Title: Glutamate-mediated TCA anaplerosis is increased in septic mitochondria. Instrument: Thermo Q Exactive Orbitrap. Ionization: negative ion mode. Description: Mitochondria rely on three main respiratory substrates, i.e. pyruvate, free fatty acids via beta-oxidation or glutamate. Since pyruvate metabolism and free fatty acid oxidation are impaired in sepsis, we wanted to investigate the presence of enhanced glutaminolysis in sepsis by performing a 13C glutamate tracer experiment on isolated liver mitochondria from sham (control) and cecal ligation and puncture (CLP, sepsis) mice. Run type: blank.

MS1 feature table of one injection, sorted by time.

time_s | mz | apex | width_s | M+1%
1358 | 182.119 | 1.5e5 | 13 | -
1364 | 283.030 | 1.7e5 | 72 | -
1366 | 214.182 | 3.0e6 | 80 | -
1366 | 119.035 | 1.8e5 | 13 | -
1367 | 100.077 | 1.7e5 | 17 | -
1369 | 256.156 | 1.8e5 | 8 | -
1370 | 240.125 | 1.2e6 | 8 | 12
1370 | 159.106 | 3.6e5 | 16 | -
1371 | 285.227 | 1.9e5 | 16 | -
1373 | 268.193 | 2.1e5 | 10 | 24
1373 | 223.096 | 1.6e5 | 7 | -
1373 | 201.114 | 6.4e5 | 9 | -
1374 | 284.224 | 1.2e6 | 15 | -
1374 | 174.114 | 3.1e5 | 77 | -
1374 | 382.259 | 2.1e5 | 12 | -
1374 | 121.030 | 1.2e6 | 418 | -
1374 | 517.424 | 9.7e5 | 12 | 30
1374 | 242.141 | 6.2e5 | 8 | -
1374 | 241.157 | 2.9e5 | 13 | -
1374 | 196.062 | 2.5e5 | 8 | -
1375 | 314.235 | 4.5e5 | 9 | 23
1375 | 395.287 | 1.6e5 | 13 | -
1376 | 185.082 | 2.2e5 | 9 | -
1377 | 168.990 | 2.5e6 | 3 | -
1377 | 393.290 | 4.7e5 | 12 | -
1377 | 183.103 | 2.1e5 | 17 | -
1377 | 142.088 | 2.0e5 | 20 | -
1378 | 245.140 | 2.5e5 | 12 | -
1379 | 180.990 | 1.5e5 | 7 | -
1380 | 154.088 | 1.7e6 | 9 | 9
1380 | 201.125 | 1.5e6 | 12 | 10
1382 | 146.988 | 1.1e6 | 8 | -
1382 | 448.949 | 1.0e6 | 5 | 9
1382 | 101.002 | 3.4e5 | 7 | -
1382 | 477.186 | 1.8e5 | 8 | -
1383 | 294.983 | 3.9e6 | 7 | 7
1383 | 376.987 | 1.1e6 | 6 | 9
1383 | 556.119 | 3.2e5 | 5 | -
1383 | 290.198 | 2.5e5 | 15 | -
1383 | 458.990 | 2.3e5 | 6 | -
